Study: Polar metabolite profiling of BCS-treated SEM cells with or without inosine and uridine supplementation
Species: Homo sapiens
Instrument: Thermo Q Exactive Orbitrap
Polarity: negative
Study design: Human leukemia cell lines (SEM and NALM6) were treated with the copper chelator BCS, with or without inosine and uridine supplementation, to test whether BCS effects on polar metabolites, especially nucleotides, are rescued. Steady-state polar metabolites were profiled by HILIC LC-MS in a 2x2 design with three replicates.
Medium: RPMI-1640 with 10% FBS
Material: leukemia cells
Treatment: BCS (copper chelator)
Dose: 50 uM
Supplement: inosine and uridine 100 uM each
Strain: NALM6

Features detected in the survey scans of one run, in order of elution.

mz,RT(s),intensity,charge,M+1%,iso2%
798.252,130,5.8e5,-,-,-
531.038,130,3.7e5,-,-,-
185.119,130,3.2e5,-,-,-
312.291,130,3.2e5,-,-,-
224.166,130,2.5e5,-,-,-
254.698,132,7.9e5,-,-,-
108.004,132,6.5e5,-,-,-
221.082,132,5.6e5,-,-,-
768.553,132,5.0e5,-,-,-
869.580,132,4.5e5,-,-,-
757.099,132,4.2e5,-,-,-
749.536,132,3.2e5,-,-,-
236.039,132,2.8e5,-,-,-
205.160,133,1.3e6,-,-,-
289.102,133,9.5e5,-,-,-
346.050,133,7.2e5,-,-,-
153.994,133,5.7e5,-,-,-
723.519,133,4.8e5,-,-,-
340.203,133,4.4e5,-,-,-
857.524,133,4.2e5,-,-,-
129.094,134,1.1e6,-,-,-
212.076,134,1.0e6,-,-,-
438.991,134,6.2e5,-,-,-
485.050,134,5.3e5,-,-,-
154.005,134,4.6e5,-,-,-
154.998,134,4.4e5,-,-,-
447.135,134,3.7e5,-,-,-
629.340,134,3.3e5,-,-,-
95.980,134,2.9e5,-,-,-
226.007,135,7.4e5,-,-,-
750.548,135,6.1e5,-,-,-
423.052,135,4.8e5,-,-,-
327.180,135,3.6e5,-,-,-
838.563,135,3.5e5,-,-,-
127.005,135,3.3e5,-,-,-
484.305,135,3.1e5,-,-,-
134.049,135,2.4e5,-,-,-
109.042,135,2.3e5,-,-,-
152.986,136,1.1e6,-,-,-
532.033,136,4.6e5,-,-,-
